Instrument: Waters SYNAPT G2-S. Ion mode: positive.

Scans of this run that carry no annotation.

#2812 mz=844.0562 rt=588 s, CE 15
m/z 84.0809 I 100
m/z 136.0746 I 44
m/z 173.1301 I 59
m/z 427.7486 I 42
m/z 545.2885 I 45
m/z 624.3589 I 36
m/z 626.7773 I 53
m/z 680.8823 I 41
m/z 684.8375 I 34
m/z 694.1385 I 48
m/z 708.1827 I 45
m/z 712.6571 I 47
m/z 720.3748 I 88
m/z 720.8642 I 82
m/z 725.3522 I 36
m/z 728.3747 I 45
m/z 733.5440 I 40
m/z 746.6309 I 74
m/z 768.3830 I 61
m/z 809.5286 I 65
m/z 810.6025 I 46
m/z 811.2776 I 46
m/z 820.3481 I 44
m/z 822.5530 I 71
m/z 824.1626 I 39
m/z 825.1188 I 64
m/z 838.6340 I 56
m/z 841.0718 I 44

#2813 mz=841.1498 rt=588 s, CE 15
m/z 86.0955 I 39
m/z 472.0983 I 70
m/z 529.4387 I 37
m/z 574.8673 I 36
m/z 650.6729 I 47
m/z 673.1890 I 47
m/z 717.4297 I 39
m/z 736.8676 I 70
m/z 752.5909 I 47
m/z 752.8498 I 35
m/z 753.2288 I 50
m/z 753.5955 I 38
m/z 756.2056 I 38
m/z 762.5356 I 38
m/z 787.4100 I 45
m/z 789.1190 I 42
m/z 798.0712 I 54
m/z 799.9115 I 40
m/z 802.1309 I 38
m/z 812.1343 I 45
m/z 815.6112 I 46
m/z 817.8163 I 37
m/z 823.2515 I 100
m/z 828.1413 I 75
m/z 829.4042 I 48
m/z 833.6758 I 93
m/z 836.6564 I 58
m/z 839.0858 I 46

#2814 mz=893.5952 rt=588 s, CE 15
m/z 84.0809 I 35
m/z 466.4373 I 35
m/z 693.6633 I 44
m/z 717.9255 I 45
m/z 786.9204 I 38
m/z 790.4198 I 35
m/z 801.5046 I 45
m/z 801.7779 I 36
m/z 810.3378 I 45
m/z 814.1860 I 51
m/z 815.1230 I 39
m/z 817.8587 I 39
m/z 824.5050 I 35
m/z 841.3580 I 41
m/z 845.2115 I 35
m/z 853.4206 I 38
m/z 853.8356 I 79
m/z 858.5617 I 34
m/z 861.5468 I 57
m/z 864.7430 I 100
m/z 868.1733 I 39
m/z 881.0133 I 58
m/z 881.7746 I 35
m/z 882.5891 I 46
m/z 885.4636 I 34
m/z 887.8036 I 36
m/z 890.6957 I 86
m/z 891.9707 I 55

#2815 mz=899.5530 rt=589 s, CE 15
m/z 84.0813 I 32
m/z 555.1498 I 21
m/z 621.3422 I 23
m/z 639.6942 I 26
m/z 675.6823 I 20
m/z 683.4675 I 21
m/z 713.5864 I 55
m/z 721.3692 I 22
m/z 734.5073 I 100
m/z 738.9774 I 20
m/z 742.1342 I 65
m/z 742.7073 I 28
m/z 765.5337 I 24
m/z 787.1319 I 41
m/z 787.2761 I 23
m/z 787.8187 I 34
m/z 789.2066 I 49
m/z 804.5716 I 23
m/z 814.0189 I 20
m/z 850.9926 I 41
m/z 851.6592 I 28
m/z 856.8591 I 28
m/z 862.0620 I 27
m/z 868.9321 I 40
m/z 870.1407 I 31
m/z 870.3600 I 31
m/z 876.8721 I 21
m/z 894.9600 I 22

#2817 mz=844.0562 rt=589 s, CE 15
m/z 110.0708 I 100
m/z 120.0795 I 50
m/z 129.1037 I 74
m/z 550.0532 I 46
m/z 565.9868 I 56
m/z 642.3493 I 54
m/z 667.2084 I 46
m/z 670.6437 I 76
m/z 673.3695 I 47
m/z 692.3615 I 74
m/z 692.9504 I 66
m/z 698.0769 I 47
m/z 712.8448 I 55
m/z 736.7629 I 55
m/z 736.7971 I 75
m/z 742.8768 I 66
m/z 758.1433 I 50
m/z 765.1005 I 55
m/z 767.7833 I 66
m/z 776.8980 I 54
m/z 794.3801 I 63
m/z 798.7784 I 45
m/z 802.9076 I 62
m/z 826.2845 I 79
m/z 831.6004 I 55
m/z 834.7420 I 56
m/z 839.0688 I 53
m/z 841.4343 I 71

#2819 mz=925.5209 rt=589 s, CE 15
m/z 57.0298 I 55
m/z 801.3091 I 64
m/z 825.4813 I 79
m/z 834.6420 I 95
m/z 839.7775 I 82
m/z 842.3235 I 67
m/z 844.9518 I 71
m/z 846.3071 I 77
m/z 856.5413 I 78
m/z 866.6319 I 86
m/z 870.0955 I 90
m/z 870.5009 I 82
m/z 876.3217 I 64
m/z 876.4083 I 86
m/z 881.7131 I 87
m/z 886.3463 I 61
m/z 887.7981 I 57
m/z 888.4056 I 84
m/z 892.6127 I 58
m/z 894.5063 I 68
m/z 904.1642 I 59
m/z 904.4727 I 59
m/z 906.2792 I 73
m/z 909.7939 I 98
m/z 909.9020 I 79
m/z 910.1132 I 58
m/z 921.9792 I 96
m/z 922.3826 I 100

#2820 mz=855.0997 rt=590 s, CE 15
m/z 183.7749 I 48
m/z 293.0724 I 41
m/z 571.7971 I 38
m/z 653.3878 I 54
m/z 687.6327 I 36
m/z 707.7655 I 82
m/z 721.7293 I 57
m/z 724.8506 I 62
m/z 725.4418 I 79
m/z 735.9951 I 40
m/z 750.3809 I 54
m/z 756.7884 I 47
m/z 767.7392 I 40
m/z 782.1382 I 77
m/z 789.5667 I 58
m/z 790.3396 I 100
m/z 800.3797 I 90
m/z 804.2024 I 35
m/z 806.6074 I 45
m/z 812.7727 I 72
m/z 818.5587 I 46
m/z 826.7806 I 45
m/z 834.2881 I 54
m/z 835.7944 I 51
m/z 837.3406 I 67
m/z 845.4940 I 53
m/z 845.7697 I 48
m/z 855.0886 I 34

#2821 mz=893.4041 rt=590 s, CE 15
m/z 86.0973 I 44
m/z 129.1029 I 57
m/z 668.5614 I 36
m/z 669.2521 I 30
m/z 706.9565 I 31
m/z 748.6058 I 35
m/z 776.6738 I 30
m/z 787.8694 I 63
m/z 791.2486 I 34
m/z 796.6260 I 51
m/z 806.4105 I 33
m/z 807.1698 I 49
m/z 840.8299 I 50
m/z 850.1354 I 34
m/z 854.5767 I 33
m/z 855.0127 I 37
m/z 866.2643 I 30
m/z 867.7924 I 39
m/z 871.8565 I 45
m/z 873.2599 I 40
m/z 874.9514 I 29
m/z 875.2247 I 40
m/z 880.3591 I 41
m/z 881.1448 I 40
m/z 883.6899 I 36
m/z 885.6338 I 59
m/z 887.2495 I 100
m/z 889.7778 I 30

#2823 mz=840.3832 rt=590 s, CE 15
m/z 86.0966 I 45
m/z 120.0785 I 47
m/z 129.1025 I 100
m/z 136.0752 I 55
m/z 520.2109 I 43
m/z 571.0609 I 100
m/z 626.3512 I 43
m/z 628.5214 I 73
m/z 631.4113 I 51
m/z 646.3559 I 90
m/z 714.0434 I 96
m/z 724.7645 I 56
m/z 747.2056 I 55
m/z 758.4427 I 93
m/z 758.5186 I 55
m/z 765.3752 I 66
m/z 778.5239 I 76
m/z 781.1118 I 71
m/z 804.4928 I 86
m/z 816.2917 I 75
m/z 817.9337 I 62
m/z 820.5331 I 50
m/z 824.3206 I 59
m/z 826.9785 I 74
m/z 827.4349 I 52
m/z 831.4342 I 98
m/z 831.8593 I 54
m/z 837.5709 I 45

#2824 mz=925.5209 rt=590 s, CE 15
m/z 86.0970 I 57
m/z 130.1265 I 54
m/z 582.7202 I 55
m/z 617.0817 I 41
m/z 692.3447 I 38
m/z 717.6336 I 71
m/z 722.0463 I 36
m/z 734.3494 I 36
m/z 752.0734 I 44
m/z 795.8564 I 54
m/z 806.2397 I 100
m/z 809.6164 I 72
m/z 818.6879 I 40
m/z 821.3130 I 61
m/z 827.3207 I 43
m/z 827.3740 I 71
m/z 853.8709 I 54
m/z 862.1036 I 75
m/z 869.2838 I 43
m/z 884.2917 I 43
m/z 892.3402 I 68
m/z 895.0094 I 38
m/z 895.2469 I 36
m/z 906.5892 I 74
m/z 906.9296 I 46
m/z 907.2949 I 44
m/z 914.2198 I 53
m/z 923.6436 I 53

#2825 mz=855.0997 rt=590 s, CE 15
m/z 86.0963 I 68
m/z 120.0805 I 74
m/z 129.1029 I 87
m/z 136.0768 I 100
m/z 721.4008 I 49
m/z 722.3238 I 69
m/z 734.2676 I 55
m/z 738.9476 I 55
m/z 760.3986 I 60
m/z 766.9236 I 64
m/z 786.5861 I 65
m/z 791.6622 I 71
m/z 793.0046 I 56
m/z 799.4109 I 72
m/z 799.6305 I 55
m/z 800.7792 I 55
m/z 811.0992 I 66
m/z 812.7631 I 52
m/z 825.3016 I 54
m/z 831.4474 I 58
m/z 834.7839 I 87
m/z 837.0603 I 52
m/z 849.2671 I 52
m/z 850.4536 I 75
m/z 850.7441 I 56
m/z 851.4121 I 86
m/z 852.0089 I 57
m/z 852.8778 I 56

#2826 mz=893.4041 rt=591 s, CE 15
m/z 84.0803 I 70
m/z 110.0715 I 49
m/z 120.0807 I 49
m/z 128.9524 I 96
m/z 129.1016 I 45
m/z 697.2916 I 60
m/z 730.3505 I 42
m/z 738.8354 I 41
m/z 747.1097 I 85
m/z 777.4998 I 41
m/z 789.3223 I 69
m/z 798.9650 I 73
m/z 807.1866 I 82
m/z 825.9833 I 51
m/z 833.4647 I 62
m/z 841.2286 I 97
m/z 864.4598 I 44
m/z 865.3646 I 85
m/z 866.3466 I 70
m/z 869.6532 I 67
m/z 869.7417 I 57
m/z 870.2313 I 73
m/z 870.5923 I 49
m/z 888.1844 I 100
m/z 890.1807 I 46
m/z 890.3245 I 87
m/z 890.6890 I 72
m/z 891.5206 I 81
